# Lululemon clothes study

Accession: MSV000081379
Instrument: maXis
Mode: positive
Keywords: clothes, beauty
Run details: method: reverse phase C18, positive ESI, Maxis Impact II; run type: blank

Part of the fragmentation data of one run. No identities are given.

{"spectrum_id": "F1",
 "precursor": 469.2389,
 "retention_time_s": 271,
 "masses": [99.042, 101.057, 101.111, 123.043, 127.110, 140.043, 171.106, 207.093, 210.157, 221.001, 227.133, 245.111, 250.117, 259.153, 261.109, 266.169, 275.163, 279.127, 285.175, 334.205, 363.201, 371.134, 404.257, 406.229, 417.298, 420.677, 423.170, 433.227, 435.238, 435.275, 445.222, 449.265, 451.304, 467.241, 467.288, 469.238],
 "heights": [80, 71, 67, 64, 69, 78, 62, 67, 64, 107, 113, 64, 71, 75, 80, 87, 87, 73, 69, 91, 98, 62, 64, 64, 64, 102, 71, 140, 95, 82, 71, 75, 73, 240, 204, 999]}

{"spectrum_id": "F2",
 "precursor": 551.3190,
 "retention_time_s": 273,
 "masses": [170.115, 171.177, 180.088, 184.063, 189.109, 207.137, 219.102, 221.066, 233.115, 257.124, 262.069, 308.153, 309.164, 317.175, 335.182, 358.220, 361.165, 365.147, 373.175, 376.255, 377.188, 377.229, 404.173, 406.158, 417.196, 420.743, 433.223, 433.257, 435.238, 481.276, 533.314, 534.366, 548.287, 549.301, 549.367, 551.318],
 "heights": [310, 240, 294, 364, 325, 232, 240, 232, 232, 294, 256, 256, 256, 248, 550, 240, 263, 232, 232, 263, 232, 333, 279, 256, 232, 248, 356, 364, 287, 302, 271, 256, 287, 534, 310, 999]}

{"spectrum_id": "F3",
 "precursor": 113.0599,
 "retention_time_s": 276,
 "masses": [97.066, 113.061],
 "heights": [117, 999]}

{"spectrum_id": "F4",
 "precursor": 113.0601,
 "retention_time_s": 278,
 "masses": [108.126, 113.062],
 "heights": [41, 999]}

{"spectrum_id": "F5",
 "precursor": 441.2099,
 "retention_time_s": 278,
 "masses": [93.070, 101.096, 114.061, 127.070, 137.137, 145.108, 151.085, 161.128, 165.082, 175.115, 198.081, 223.135, 233.148, 235.135, 251.128, 257.131, 259.128, 265.141, 267.158, 299.224, 300.096, 323.158, 331.198, 345.202, 357.286, 387.210, 389.233, 391.251, 407.041, 423.253, 425.253, 430.178, 439.179, 439.237, 439.270, 441.210],
 "heights": [93, 102, 79, 105, 93, 79, 105, 82, 88, 79, 76, 82, 88, 129, 79, 93, 93, 85, 108, 79, 111, 99, 88, 79, 82, 88, 79, 79, 79, 158, 99, 79, 88, 143, 99, 999]}

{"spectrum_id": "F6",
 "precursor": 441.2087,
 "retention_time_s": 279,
 "masses": [95.086, 97.062, 108.088, 109.103, 111.042, 130.161, 141.092, 143.111, 167.085, 183.137, 192.871, 201.125, 215.181, 229.121, 245.117, 251.124, 251.156, 255.129, 263.140, 264.123, 269.177, 277.095, 279.171, 297.068, 311.135, 313.109, 323.190, 327.143, 388.408, 392.244, 408.239, 421.290, 429.311, 439.232, 439.264, 441.210],
 "heights": [333, 176, 157, 357, 157, 200, 170, 164, 200, 188, 194, 164, 170, 212, 182, 236, 157, 200, 218, 188, 230, 170, 188, 182, 164, 194, 218, 157, 157, 170, 218, 182, 170, 999, 412, 660]}

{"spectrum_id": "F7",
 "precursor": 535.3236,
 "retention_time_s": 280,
 "masses": [83.050, 107.054, 128.086, 132.113, 151.067, 169.062, 189.098, 203.140, 209.153, 221.232, 225.140, 227.125, 231.169, 248.132, 251.141, 261.105, 303.209, 311.184, 349.197, 358.209, 359.265, 363.228, 365.067, 369.226, 419.244, 433.277, 448.295, 465.255, 473.262, 477.282, 515.285, 516.336, 519.334, 533.272, 533.307, 535.324],
 "heights": [95, 125, 110, 95, 122, 92, 101, 95, 156, 101, 101, 147, 95, 113, 95, 110, 95, 98, 125, 92, 98, 92, 95, 107, 144, 92, 98, 104, 92, 192, 122, 95, 122, 440, 422, 999]}

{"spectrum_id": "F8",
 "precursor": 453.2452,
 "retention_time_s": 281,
 "masses": [95.053, 127.114, 133.072, 149.130, 169.124, 173.131, 177.139, 187.134, 189.018, 193.145, 195.129, 198.156, 206.091, 209.122, 221.128, 222.121, 225.072, 227.046, 227.121, 235.134, 245.133, 267.125, 274.172, 319.167, 371.180, 376.181, 391.175, 403.717, 419.240, 435.319, 437.290, 437.349, 439.267, 451.265, 451.312, 453.246],
 "heights": [145, 183, 177, 150, 183, 145, 156, 150, 166, 199, 183, 150, 199, 150, 150, 215, 166, 145, 156, 161, 145, 172, 166, 183, 193, 215, 172, 188, 156, 156, 199, 161, 156, 440, 210, 999]}

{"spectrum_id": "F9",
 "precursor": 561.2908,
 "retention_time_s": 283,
 "masses": [95.049, 119.086, 149.096, 151.114, 163.111, 173.094, 187.114, 189.112, 192.116, 213.112, 226.101, 227.127, 232.131, 293.099, 293.174, 300.158, 349.195, 353.239, 355.173, 355.223, 363.210, 373.185, 374.188, 387.207, 397.228, 401.223, 415.230, 423.238, 429.257, 455.759, 541.311, 543.271, 543.302, 543.384, 559.290, 559.325],
 "heights": [434, 526, 447, 434, 447, 434, 486, 644, 513, 959, 434, 539, 526, 447, 749, 486, 447, 657, 460, 434, 565, 552, 684, 710, 447, 539, 605, 460, 631, 513, 815, 973, 618, 579, 881, 999]}

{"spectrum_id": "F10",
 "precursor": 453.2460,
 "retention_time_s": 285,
 "masses": [125.086, 127.099, 139.006, 157.124, 165.093, 165.129, 167.038, 179.104, 209.099, 209.119, 227.127, 231.157, 233.139, 252.160, 254.751, 265.108, 275.202, 277.138, 279.211, 295.152, 309.237, 333.052, 341.223, 347.183, 366.221, 371.249, 381.200, 383.264, 395.171, 405.251, 431.261, 437.252, 441.745, 451.229, 451.265, 453.247],
 "heights": [90, 110, 100, 90, 100, 186, 129, 110, 113, 110, 86, 110, 100, 103, 90, 113, 96, 96, 90, 93, 110, 86, 86, 100, 93, 90, 139, 116, 96, 146, 93, 100, 116, 176, 382, 999]}

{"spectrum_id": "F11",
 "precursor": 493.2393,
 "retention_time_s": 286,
 "masses": [95.048, 99.046, 99.069, 107.068, 109.055, 109.101, 129.064, 143.114, 159.119, 163.065, 181.089, 183.137, 204.104, 223.131, 226.099, 227.091, 233.081, 245.077, 249.184, 251.129, 263.189, 267.156, 269.164, 292.149, 301.073, 311.198, 315.153, 353.161, 359.205, 383.189, 433.265, 459.294, 485.703, 486.252, 491.260, 493.240],
 "heights": [105, 112, 98, 95, 105, 108, 102, 102, 125, 108, 105, 102, 95, 102, 135, 105, 105, 98, 132, 132, 105, 115, 98, 102, 98, 108, 115, 119, 98, 169, 102, 156, 108, 119, 460, 999]}

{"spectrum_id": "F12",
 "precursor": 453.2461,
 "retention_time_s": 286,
 "masses": [99.071, 119.053, 123.043, 134.867, 143.107, 187.148, 195.098, 197.047, 215.061, 217.143, 227.127, 231.112, 231.136, 237.148, 259.169, 267.197, 277.188, 297.191, 309.105, 323.071, 359.129, 390.219, 396.828, 401.204, 405.264, 407.206, 418.259, 420.251, 433.232, 433.294, 437.183, 437.278, 450.275, 451.271, 451.383, 453.247],
 "heights": [219, 260, 260, 235, 227, 195, 244, 219, 219, 195, 195, 203, 325, 260, 244, 292, 325, 211, 235, 227, 252, 268, 219, 300, 219, 227, 211, 211, 374, 235, 227, 203, 276, 788, 219, 999]}

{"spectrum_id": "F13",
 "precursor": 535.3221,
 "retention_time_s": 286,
 "masses": [93.074, 96.048, 99.044, 104.108, 129.098, 177.049, 184.075, 189.114, 195.151, 220.135, 226.132, 235.095, 251.125, 261.115, 267.143, 306.132, 309.161, 319.182, 350.214, 352.237, 357.651, 386.228, 393.230, 403.289, 434.156, 447.271, 461.195, 497.290, 517.330, 518.318, 526.788, 532.290, 532.308, 532.345, 533.304, 535.319],
 "heights": [111, 117, 127, 290, 117, 124, 290, 111, 143, 101, 114, 120, 117, 140, 153, 133, 120, 114, 133, 107, 107, 101, 254, 117, 101, 133, 101, 107, 124, 221, 130, 137, 104, 182, 303, 999]}

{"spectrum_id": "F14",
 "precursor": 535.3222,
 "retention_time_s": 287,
 "masses": [104.101, 123.096, 127.086, 133.988, 160.903, 163.116, 177.126, 184.075, 227.127, 231.175, 235.101, 249.141, 277.125, 291.201, 296.152, 305.176, 326.167, 334.204, 335.155, 345.188, 354.202, 370.172, 377.275, 389.188, 419.239, 453.101, 465.280, 477.277, 489.248, 497.336, 514.274, 517.368, 526.755, 526.984, 533.316, 535.326],
 "heights": [136, 136, 193, 124, 140, 156, 144, 313, 120, 124, 156, 173, 124, 156, 136, 128, 185, 136, 124, 193, 165, 136, 124, 124, 156, 136, 136, 128, 144, 144, 136, 136, 128, 128, 253, 999]}

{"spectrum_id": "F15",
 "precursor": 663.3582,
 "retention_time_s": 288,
 "masses": [86.060, 135.080, 139.074, 149.096, 154.122, 173.136, 189.112, 203.132, 227.128, 227.176, 228.128, 245.138, 248.110, 315.117, 318.204, 339.148, 382.246, 389.185, 399.220, 401.168, 443.182, 457.245, 473.244, 475.259, 483.357, 570.291, 599.359, 605.326, 627.338, 645.348, 646.335, 655.283, 659.424, 660.428, 661.303, 663.366],
 "heights": [262, 311, 262, 516, 287, 328, 999, 328, 491, 270, 303, 418, 270, 311, 270, 279, 287, 328, 270, 279, 295, 696, 360, 745, 279, 279, 508, 287, 622, 311, 459, 311, 270, 295, 606, 794]}

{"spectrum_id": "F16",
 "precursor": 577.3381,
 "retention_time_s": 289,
 "masses": [94.073, 125.098, 141.094, 143.102, 147.109, 167.069, 191.108, 194.126, 215.090, 227.178, 248.170, 252.160, 256.167, 278.134, 287.100, 295.207, 303.209, 353.194, 361.244, 365.158, 366.720, 387.215, 408.319, 461.250, 463.260, 493.347, 505.291, 512.240, 541.348, 551.338, 557.320, 561.344, 574.173, 574.351, 575.323, 577.335],
 "heights": [270, 466, 270, 240, 233, 240, 240, 300, 240, 270, 360, 263, 240, 270, 255, 240, 263, 255, 240, 285, 255, 240, 248, 263, 315, 248, 300, 240, 330, 263, 263, 270, 248, 293, 353, 999]}

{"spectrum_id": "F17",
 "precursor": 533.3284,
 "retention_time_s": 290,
 "masses": [139.077, 151.082, 157.086, 161.095, 171.105, 184.073, 189.113, 190.115, 213.111, 217.143, 227.132, 235.102, 245.140, 290.141, 313.195, 317.154, 335.188, 345.231, 351.170, 356.220, 359.242, 373.225, 374.226, 387.235, 388.234, 441.231, 479.314, 481.089, 497.309, 513.294, 515.272, 515.324, 516.320, 517.281, 517.325, 531.291],
 "heights": [490, 318, 312, 261, 356, 401, 535, 223, 325, 318, 375, 229, 560, 274, 229, 242, 305, 312, 286, 363, 401, 808, 305, 763, 305, 235, 248, 229, 369, 229, 369, 999, 312, 318, 318, 439]}

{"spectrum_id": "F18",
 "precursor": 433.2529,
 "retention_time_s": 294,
 "masses": [127.107, 133.065, 139.077, 143.110, 155.066, 183.121, 194.087, 199.116, 204.075, 205.052, 211.139, 228.124, 235.095, 248.123, 249.153, 254.147, 261.147, 262.211, 265.147, 269.173, 274.169, 279.114, 297.136, 298.136, 316.228, 319.669, 345.201, 351.210, 353.183, 365.200, 385.387, 397.197, 417.233, 426.707, 431.260, 433.255],
 "heights": [205, 185, 185, 205, 212, 185, 198, 198, 192, 233, 240, 185, 185, 212, 233, 267, 212, 219, 185, 192, 226, 445, 376, 198, 198, 280, 192, 198, 233, 226, 178, 205, 212, 287, 219, 999]}

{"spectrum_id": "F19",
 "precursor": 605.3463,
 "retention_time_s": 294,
 "masses": [123.080, 139.079, 155.111, 170.122, 173.115, 189.113, 198.103, 214.116, 225.112, 227.128, 228.132, 232.127, 245.140, 247.098, 369.228, 383.203, 387.236, 388.243, 399.209, 400.247, 417.248, 419.254, 445.249, 446.240, 550.338, 567.340, 569.298, 570.313, 587.343, 589.335, 602.368, 603.308, 603.363, 603.377, 603.384, 605.339],
 "heights": [580, 384, 330, 518, 339, 803, 321, 428, 321, 642, 669, 312, 437, 339, 357, 348, 776, 357, 526, 321, 384, 428, 357, 312, 330, 392, 490, 339, 642, 348, 624, 410, 366, 357, 526, 999]}

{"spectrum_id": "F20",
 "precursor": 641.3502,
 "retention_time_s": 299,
 "masses": [85.063, 97.066, 102.063, 143.111, 145.106, 151.120, 184.082, 193.123, 201.054, 211.134, 220.131, 222.095, 229.159, 233.117, 253.156, 279.168, 281.171, 287.123, 304.135, 312.211, 323.229, 371.215, 379.221, 380.259, 384.200, 391.171, 410.261, 445.163, 453.223, 460.187, 465.238, 509.296, 567.287, 625.315, 639.342, 641.346],
 "heights": [287, 240, 219, 226, 219, 219, 219, 212, 280, 240, 226, 212, 212, 226, 253, 240, 233, 219, 219, 226, 240, 219, 219, 246, 233, 233, 246, 226, 294, 226, 308, 233, 267, 219, 739, 999]}

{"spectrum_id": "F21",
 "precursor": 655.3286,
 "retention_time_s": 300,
 "masses": [91.054, 127.071, 137.055, 151.116, 167.028, 183.096, 184.073, 209.095, 223.146, 227.129, 237.157, 241.071, 311.164, 327.161, 355.184, 363.656, 371.184, 373.201, 376.150, 389.290, 413.182, 421.297, 435.245, 435.327, 448.294, 467.230, 468.163, 480.760, 492.263, 518.269, 520.221, 621.498, 634.383, 653.338, 653.352, 655.329],
 "heights": [89, 89, 113, 101, 101, 95, 104, 95, 104, 140, 92, 104, 113, 95, 125, 110, 95, 98, 89, 98, 92, 89, 92, 98, 113, 238, 95, 107, 101, 92, 104, 92, 107, 164, 146, 999]}

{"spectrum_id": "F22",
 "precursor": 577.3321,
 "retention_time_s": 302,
 "masses": [83.051, 109.064, 123.083, 139.076, 156.097, 191.135, 201.128, 203.106, 204.055, 209.148, 211.131, 215.136, 243.178, 247.104, 260.151, 263.198, 265.182, 281.134, 321.227, 335.186, 368.232, 373.767, 376.223, 377.199, 401.219, 401.267, 404.245, 419.241, 447.228, 463.362, 519.290, 527.391, 540.302, 557.331, 574.302, 575.324],
 "heights": [354, 302, 343, 302, 323, 354, 302, 364, 448, 343, 437, 333, 302, 364, 354, 354, 333, 312, 343, 406, 375, 343, 375, 323, 333, 333, 343, 312, 375, 385, 343, 312, 333, 385, 624, 999]}

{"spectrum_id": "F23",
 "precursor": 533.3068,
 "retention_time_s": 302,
 "masses": [97.024, 105.068, 109.103, 119.086, 123.076, 127.119, 137.094, 145.101, 157.091, 163.111, 165.095, 193.145, 214.127, 237.162, 243.110, 249.108, 277.180, 281.187, 286.202, 309.167, 331.190, 333.191, 345.212, 347.184, 369.253, 370.057, 384.199, 423.201, 435.269, 449.248, 495.326, 513.290, 530.301, 530.359, 531.294, 533.300],
 "heights": [232, 212, 205, 218, 192, 232, 179, 185, 179, 192, 179, 205, 218, 192, 232, 225, 437, 218, 192, 245, 232, 212, 185, 324, 225, 245, 192, 185, 192, 212, 324, 238, 238, 185, 225, 999]}

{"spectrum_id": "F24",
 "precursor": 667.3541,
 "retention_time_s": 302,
 "masses": [167.012, 183.090, 211.093, 221.113, 227.120, 228.134, 229.073, 231.139, 236.162, 239.181, 245.147, 249.146, 251.129, 253.107, 279.114, 305.211, 317.195, 351.219, 353.189, 393.202, 397.223, 423.198, 448.286, 479.231, 594.371, 606.375, 627.267, 641.495, 649.063, 651.381, 652.348, 664.371, 665.318, 665.358, 665.402, 665.418],
 "heights": [381, 381, 642, 381, 738, 559, 416, 595, 392, 369, 381, 369, 987, 416, 369, 381, 369, 404, 369, 381, 535, 547, 464, 392, 428, 404, 559, 404, 428, 416, 416, 440, 999, 857, 404, 571]}

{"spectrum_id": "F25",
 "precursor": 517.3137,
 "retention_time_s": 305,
 "masses": [97.097, 106.071, 111.084, 131.088, 136.126, 141.087, 155.103, 181.127, 189.090, 193.123, 211.174, 227.117, 252.129, 253.059, 257.147, 261.129, 267.057, 271.104, 277.108, 279.154, 307.168, 307.196, 307.227, 330.071, 347.221, 349.819, 366.191, 367.075, 376.204, 421.282, 465.225, 488.322, 500.339, 501.315, 515.285, 517.316],
 "heights": [333, 387, 333, 354, 419, 548, 365, 408, 333, 376, 344, 376, 333, 344, 354, 387, 365, 451, 419, 548, 440, 516, 365, 419, 483, 344, 333, 365, 344, 365, 387, 354, 333, 687, 440, 999]}

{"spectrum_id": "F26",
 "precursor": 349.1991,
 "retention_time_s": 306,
 "masses": [111.084, 127.112, 135.080, 157.019, 164.066, 175.147, 177.089, 189.032, 189.128, 199.172, 203.158, 207.059, 217.149, 225.031, 233.051, 234.116, 235.055, 240.167, 243.138, 258.096, 259.153, 262.114, 275.021, 313.184, 315.185, 316.190, 320.165, 328.182, 329.225, 332.140, 332.249, 333.225, 334.234, 340.142, 347.177, 349.198],
 "heights": [197, 162, 190, 183, 225, 204, 197, 190, 148, 183, 148, 162, 218, 218, 141, 281, 211, 197, 281, 218, 141, 176, 176, 232, 169, 155, 176, 225, 176, 155, 155, 197, 211, 197, 204, 999]}

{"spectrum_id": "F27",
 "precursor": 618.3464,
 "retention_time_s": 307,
 "masses": [102.035, 127.076, 135.120, 139.074, 143.084, 149.055, 171.098, 174.126, 191.146, 193.051, 209.120, 215.105, 227.129, 229.136, 245.142, 253.082, 261.149, 267.054, 307.188, 322.170, 347.176, 388.251, 391.968, 397.219, 402.266, 403.245, 431.215, 451.222, 464.242, 467.319, 501.257, 565.290, 583.327, 584.305, 598.333, 616.460],
 "heights": [659, 659, 680, 680, 723, 808, 723, 701, 701, 680, 744, 765, 893, 701, 723, 638, 914, 765, 723, 638, 659, 638, 829, 680, 659, 999, 638, 786, 744, 680, 872, 638, 872, 765, 893, 872]}

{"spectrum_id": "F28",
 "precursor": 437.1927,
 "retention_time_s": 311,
 "masses": [84.053, 109.101, 122.099, 135.080, 153.108, 166.062, 173.157, 176.147, 177.089, 181.079, 191.102, 199.144, 225.109, 227.130, 233.166, 237.145, 243.210, 267.109, 275.163, 303.122, 326.233, 338.207, 349.269, 366.176, 372.164, 385.153, 403.237, 407.684, 408.706, 417.233, 417.276, 420.281, 422.243, 435.239, 435.273, 437.193],
 "heights": [93, 80, 83, 83, 125, 99, 86, 80, 86, 122, 90, 83, 96, 80, 99, 83, 83, 83, 102, 93, 96, 80, 90, 90, 90, 96, 93, 90, 86, 93, 106, 96, 86, 263, 247, 999]}

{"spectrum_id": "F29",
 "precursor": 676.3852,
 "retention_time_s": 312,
 "masses": [109.066, 131.088, 142.097, 165.047, 177.097, 191.111, 197.120, 205.084, 227.128, 245.138, 247.211, 257.144, 293.216, 301.218, 304.191, 309.196, 335.212, 376.270, 385.209, 393.230, 397.220, 415.229, 437.194, 461.278, 485.299, 489.261, 517.247, 579.368, 623.333, 624.357, 641.297, 641.365, 652.758, 657.453, 659.357, 674.383],
 "heights": [314, 287, 296, 296, 314, 296, 324, 296, 999, 657, 435, 370, 435, 305, 342, 361, 305, 305, 509, 435, 500, 407, 749, 490, 305, 296, 361, 296, 462, 333, 500, 379, 314, 305, 379, 333]}

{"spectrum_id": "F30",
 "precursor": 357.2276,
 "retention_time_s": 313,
 "masses": [93.070, 97.066, 115.095, 125.098, 137.085, 151.114, 160.068, 167.074, 173.110, 185.121, 193.048, 196.104, 199.080, 206.075, 213.112, 217.149, 240.170, 252.132, 261.039, 263.044, 272.080, 281.218, 292.228, 295.334, 309.242, 311.164, 317.073, 322.256, 323.183, 325.151, 335.105, 339.289, 340.276, 355.242, 355.287, 357.224],
 "heights": [176, 163, 232, 145, 239, 170, 251, 245, 189, 145, 214, 195, 214, 195, 220, 182, 195, 145, 138, 145, 201, 176, 151, 163, 176, 176, 157, 176, 182, 258, 157, 157, 145, 151, 157, 999]}

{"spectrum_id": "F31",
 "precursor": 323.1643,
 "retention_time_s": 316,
 "masses": [105.068, 107.047, 118.082, 133.065, 134.073, 139.076, 147.115, 151.077, 155.034, 157.067, 167.035, 169.052, 176.085, 177.086, 184.081, 188.088, 190.096, 191.110, 193.097, 199.107, 203.103, 217.143, 230.120, 232.106, 235.079, 247.121, 264.110, 267.102, 269.110, 277.146, 291.142, 295.176, 309.143, 309.363, 321.207, 323.164],
 "heights": [66, 90, 68, 127, 78, 66, 78, 93, 63, 71, 63, 83, 312, 144, 68, 66, 63, 71, 66, 66, 124, 68, 95, 73, 88, 63, 68, 66, 122, 66, 73, 80, 88, 73, 93, 999]}

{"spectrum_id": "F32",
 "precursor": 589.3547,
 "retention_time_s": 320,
 "masses": [97.103, 126.099, 143.106, 171.102, 189.109, 203.126, 227.128, 228.136, 229.139, 241.139, 245.061, 259.156, 260.146, 291.207, 292.149, 349.197, 369.217, 382.258, 383.251, 387.236, 388.241, 397.227, 400.271, 401.257, 401.299, 402.275, 411.278, 429.245, 449.282, 529.354, 553.340, 554.353, 555.361, 571.346, 572.354, 587.307],
 "heights": [621, 333, 333, 378, 378, 405, 675, 540, 450, 414, 315, 369, 396, 315, 405, 468, 414, 360, 711, 999, 414, 360, 459, 540, 333, 423, 369, 378, 324, 369, 432, 423, 513, 936, 540, 405]}

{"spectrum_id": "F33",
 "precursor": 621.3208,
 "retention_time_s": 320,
 "masses": [91.063, 119.092, 133.088, 141.127, 159.117, 162.059, 163.121, 177.158, 199.144, 202.131, 227.127, 233.190, 235.111, 245.137, 267.164, 288.159, 289.097, 296.217, 302.148, 308.170, 329.969, 363.121, 409.312, 419.277, 435.241, 437.293, 463.292, 463.367, 503.298, 567.313, 584.310, 584.355, 589.348, 618.344, 619.358, 621.318],
 "heights": [186, 192, 186, 205, 237, 256, 199, 275, 205, 186, 186, 186, 224, 192, 250, 243, 186, 205, 199, 192, 186, 199, 256, 192, 199, 186, 224, 205, 391, 218, 192, 211, 211, 199, 455, 999]}

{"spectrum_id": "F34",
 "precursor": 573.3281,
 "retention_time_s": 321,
 "masses": [97.111, 109.103, 125.102, 153.095, 171.101, 189.115, 205.121, 221.195, 227.128, 227.229, 240.086, 245.136, 245.186, 245.208, 248.135, 275.100, 302.093, 307.206, 338.094, 351.184, 367.204, 382.223, 384.223, 385.223, 397.218, 401.221, 409.139, 417.230, 470.213, 523.324, 529.314, 537.346, 555.318, 557.330, 558.332, 571.321],
 "heights": [181, 193, 193, 321, 257, 619, 216, 216, 999, 187, 205, 263, 210, 216, 181, 187, 205, 181, 187, 240, 222, 187, 245, 298, 263, 386, 234, 269, 222, 228, 187, 216, 444, 783, 187, 240]}

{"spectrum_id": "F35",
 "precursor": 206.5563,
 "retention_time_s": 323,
 "masses": [105.033, 106.036, 112.054, 116.950, 123.012, 135.108, 138.096, 146.896, 160.991, 179.002, 180.008, 186.040, 197.014, 197.047, 204.056],
 "heights": [999, 337, 130, 169, 136, 136, 260, 39, 344, 389, 169, 227, 551, 253, 357]}

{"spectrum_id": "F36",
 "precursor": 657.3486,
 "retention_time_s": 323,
 "masses": [125.096, 143.083, 149.059, 171.100, 192.111, 221.125, 225.103, 227.128, 228.135, 236.051, 271.219, 285.216, 332.201, 334.090, 337.102, 337.138, 337.939, 338.110, 339.111, 340.112, 341.117, 341.651, 343.213, 375.212, 397.220, 415.232, 468.176, 469.243, 499.255, 537.786, 593.366, 605.378, 623.386, 639.331, 641.366, 655.376],
 "heights": [183, 177, 274, 338, 199, 183, 263, 876, 269, 193, 183, 210, 193, 317, 548, 269, 193, 703, 999, 505, 306, 220, 199, 226, 236, 242, 183, 623, 193, 199, 188, 183, 204, 381, 252, 183]}

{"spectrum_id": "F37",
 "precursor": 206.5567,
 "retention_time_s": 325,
 "masses": [105.035, 106.034, 160.993, 178.994, 186.046, 195.051, 197.011, 204.044],
 "heights": [999, 187, 320, 250, 203, 164, 796, 226]}

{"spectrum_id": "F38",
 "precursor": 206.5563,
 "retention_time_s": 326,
 "masses": [77.031, 105.033, 160.995, 179.000, 188.070, 189.112, 195.047, 196.054, 197.012, 204.064],
 "heights": [261, 999, 495, 207, 288, 234, 342, 378, 801, 297]}

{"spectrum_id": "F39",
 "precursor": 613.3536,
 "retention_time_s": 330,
 "masses": [99.047, 107.088, 119.092, 153.051, 163.111, 171.098, 171.135, 173.139, 175.154, 189.104, 196.137, 209.115, 217.110, 217.151, 227.127, 237.160, 245.138, 258.112, 263.114, 263.179, 294.198, 347.220, 353.191, 362.173, 369.222, 387.235, 388.231, 415.209, 437.224, 453.246, 459.693, 595.335, 611.247, 611.317, 611.344, 613.350],
 "heights": [291, 268, 275, 260, 362, 283, 268, 268, 244, 275, 260, 291, 260, 260, 834, 283, 330, 346, 268, 244, 330, 346, 275, 244, 472, 637, 330, 252, 346, 456, 307, 425, 378, 385, 999, 511]}

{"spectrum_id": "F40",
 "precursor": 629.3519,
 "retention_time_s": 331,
 "masses": [97.064, 98.980, 165.098, 169.124, 171.102, 173.134, 182.128, 189.111, 190.110, 227.124, 237.167, 251.178, 252.116, 253.148, 301.100, 335.192, 379.204, 385.231, 397.231, 409.229, 415.233, 423.244, 439.238, 439.294, 441.246, 442.241, 453.220, 455.432, 469.339, 591.312, 591.413, 593.331, 608.387, 611.343, 626.344, 627.332],
 "heights": [345, 318, 292, 362, 469, 300, 336, 407, 336, 760, 318, 354, 283, 521, 407, 292, 354, 477, 424, 300, 583, 575, 318, 300, 893, 327, 300, 300, 300, 310, 318, 999, 327, 610, 451, 362]}
